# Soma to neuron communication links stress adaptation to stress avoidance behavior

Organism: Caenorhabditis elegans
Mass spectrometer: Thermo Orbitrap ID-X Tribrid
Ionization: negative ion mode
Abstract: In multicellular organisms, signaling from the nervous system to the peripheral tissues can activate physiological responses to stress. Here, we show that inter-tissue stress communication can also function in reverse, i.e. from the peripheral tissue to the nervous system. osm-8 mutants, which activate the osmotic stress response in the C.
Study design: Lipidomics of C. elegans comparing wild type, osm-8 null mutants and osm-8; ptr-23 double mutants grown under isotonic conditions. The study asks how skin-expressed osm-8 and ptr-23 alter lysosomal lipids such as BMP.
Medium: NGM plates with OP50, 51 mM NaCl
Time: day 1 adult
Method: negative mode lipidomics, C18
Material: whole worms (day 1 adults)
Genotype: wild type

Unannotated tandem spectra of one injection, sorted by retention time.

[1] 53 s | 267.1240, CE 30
mz = [59.0137,129.8471,185.1192,207.0287,224.0921,267.1252];
intensity = [49.77,40.41,100.00,75.38,42.15,47.16];

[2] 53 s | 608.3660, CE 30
mz = [151.7905,205.7274,310.8119,563.6093,608.3661];
intensity = [5.59,5.91,6.59,6.07,100.00];

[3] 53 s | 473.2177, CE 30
mz = [59.0139];
intensity = [100.00];

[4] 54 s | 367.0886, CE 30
mz = [59.0138,88.0073,282.9949,351.0591,367.0897];
intensity = [15.19,5.53,10.18,15.53,100.00];

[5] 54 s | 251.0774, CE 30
mz = [219.0510,219.0732,251.0783];
intensity = [100.00,8.77,18.85];

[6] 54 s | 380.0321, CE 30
mz = [51.2187,61.9882,77.7353,98.6982,285.5937,318.4242,373.4992];
intensity = [12.70,100.00,13.13,13.34,14.06,13.01,14.36];

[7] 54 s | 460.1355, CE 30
mz = [59.0139,61.9883,89.4496,117.7411,293.0588];
intensity = [28.59,100.00,29.93,24.07,24.56];

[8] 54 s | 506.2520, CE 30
mz = [61.9882,136.1747,209.1185,284.9735,291.1975,292.9821,309.2075,506.2537];
intensity = [14.71,13.50,25.49,100.00,52.10,12.25,50.15,18.87];

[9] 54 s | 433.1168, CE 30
mz = [59.0139,112.9854,121.0296,211.1302,274.2524,283.9974,284.9744,285.0146,285.9740,293.0724,357.0141,416.9836];
intensity = [11.22,4.92,4.32,2.70,2.84,2.93,100.00,5.34,4.15,3.82,4.85,9.81];

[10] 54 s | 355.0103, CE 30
mz = [59.0137,71.6051,143.5896,283.2963];
intensity = [100.00,30.15,31.76,28.52];

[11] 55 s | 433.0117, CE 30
mz = [53.9101,59.0138,61.9882,73.0296,87.0087,121.0295,230.7644,284.9744,293.0712,357.0166,416.9802,433.0113];
intensity = [2.55,10.85,3.09,3.06,3.00,3.39,2.90,100.00,5.42,5.52,12.96,41.36];

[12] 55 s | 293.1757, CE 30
mz = [133.1247,140.8171,168.1249,193.1599,220.1463,221.1550,236.1060,249.1854];
intensity = [28.51,31.27,30.84,76.16,34.42,88.08,100.00,34.77];

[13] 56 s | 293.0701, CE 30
mz = [59.0139,193.1596,220.1463,221.1543,236.1055,249.1851,277.0388,293.0703];
intensity = [0.93,1.84,0.62,2.16,2.49,1.25,1.02,100.00];

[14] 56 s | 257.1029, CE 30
mz = [59.0139,87.0089,87.0458,124.0003,137.0605,197.0805,257.1051];
intensity = [58.20,55.58,36.28,34.93,39.13,42.45,100.00];

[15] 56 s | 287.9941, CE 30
mz = [59.0138,90.0884,203.9738,227.0656,227.9718];
intensity = [100.00,7.84,9.85,7.29,13.46];

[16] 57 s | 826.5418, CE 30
mz = [115.8554,150.6226,239.4494];
intensity = [92.17,92.09,100.00];

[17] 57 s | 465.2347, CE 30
mz = [59.0136,87.0090,175.8097,202.0220,451.2206,465.2357];
intensity = [11.68,12.48,11.00,11.02,11.03,100.00];

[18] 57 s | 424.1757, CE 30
mz = [61.9884,141.0656,208.9057];
intensity = [100.00,48.51,55.96];

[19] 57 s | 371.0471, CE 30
mz = [59.0137,134.9878,293.0702,353.0365];
intensity = [22.39,4.52,100.00,43.55];

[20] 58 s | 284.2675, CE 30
mz = [59.0138,166.1120,284.2670];
intensity = [93.16,11.40,100.00];

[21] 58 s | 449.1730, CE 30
mz = [51.9215,59.0140,87.0089,134.0549];
intensity = [50.59,100.00,72.41,52.00];

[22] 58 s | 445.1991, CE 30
mz = [59.0138,89.0836,125.0633,131.8507,149.0603,223.1330,284.9741,353.0337,355.1692,385.1798,398.8729,427.0572];
intensity = [100.00,7.97,8.50,7.90,9.70,19.91,12.36,12.05,25.81,15.93,8.65,41.72];

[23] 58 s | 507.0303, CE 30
mz = [112.9854,252.2141,283.9967,284.9744,289.0949,291.1955,311.1211];
intensity = [7.44,5.33,5.63,100.00,6.35,10.27,5.99];

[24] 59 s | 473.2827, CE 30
mz = [59.0139,473.2817];
intensity = [100.00,3.22];

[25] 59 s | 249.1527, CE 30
mz = [53.6770,59.4971,68.9249,102.8147,112.9801,186.7036,190.5815,213.3960];
intensity = [83.45,87.99,87.26,78.91,100.00,80.81,89.06,91.94];

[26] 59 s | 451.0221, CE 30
mz = [55.9891,59.0138,61.9882,284.9751,358.9947,433.0162];
intensity = [31.20,60.01,42.80,100.00,96.92,77.78];

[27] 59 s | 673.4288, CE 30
mz = [172.8918,626.1503,642.3898,673.4257];
intensity = [18.57,17.82,20.70,100.00];

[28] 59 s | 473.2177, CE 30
mz = [59.0139];
intensity = [100.00];

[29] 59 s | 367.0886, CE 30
mz = [59.0139,351.0587,367.0889];
intensity = [8.06,15.58,100.00];

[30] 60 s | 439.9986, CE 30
mz = [50.0032,61.9882,132.9614,195.9274,231.0886,303.1567,366.4402,382.3509];
intensity = [21.70,100.00,18.02,18.02,17.03,18.62,17.35,18.65];

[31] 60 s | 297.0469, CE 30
mz = [57.0808,59.0137,129.9342,163.0338,177.0498,246.8667,264.9845,281.0172,297.0472];
intensity = [19.45,27.19,20.20,41.25,25.65,16.70,19.01,26.14,100.00];

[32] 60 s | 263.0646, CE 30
mz = [59.0138,116.0508,263.0653];
intensity = [20.56,70.61,100.00];

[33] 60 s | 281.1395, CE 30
mz = [72.9435];
intensity = [100.00];

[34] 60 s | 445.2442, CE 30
mz = [59.0138,66.0158,149.0614,181.8992,223.1354,237.0422,284.9737,353.0353,355.1703,385.1786,427.0571,441.1373,445.2464];
intensity = [100.00,7.09,8.76,7.82,17.04,7.46,9.59,13.33,17.05,14.44,40.89,8.44,9.56];

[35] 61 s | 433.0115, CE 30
mz = [59.0138,87.0086,284.9742,285.9743,357.0134,373.0464,416.9806,433.0120];
intensity = [7.84,2.92,100.00,3.16,10.44,2.69,8.81,25.98];

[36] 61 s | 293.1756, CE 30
mz = [59.0137,71.0139,192.1152,193.1597,220.1461,221.1547,233.1038,236.1053,249.1565,249.1842,251.9597,293.1762];
intensity = [15.83,8.73,4.99,44.93,29.79,91.55,10.43,100.00,4.53,19.91,4.43,30.24];

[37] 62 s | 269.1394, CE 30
mz = [59.0137];
intensity = [100.00];

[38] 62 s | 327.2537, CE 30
mz = [59.0139,87.0085,111.9893,327.2578];
intensity = [60.79,29.49,22.20,100.00];

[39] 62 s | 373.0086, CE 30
mz = [59.0139,150.9885,225.0076,357.0139,358.9922];
intensity = [3.80,4.26,28.37,100.00,2.48];

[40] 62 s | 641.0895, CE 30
mz = [89.9671,94.9975,174.9142,284.9750,608.4033];
intensity = [36.25,50.10,40.87,100.00,73.24];
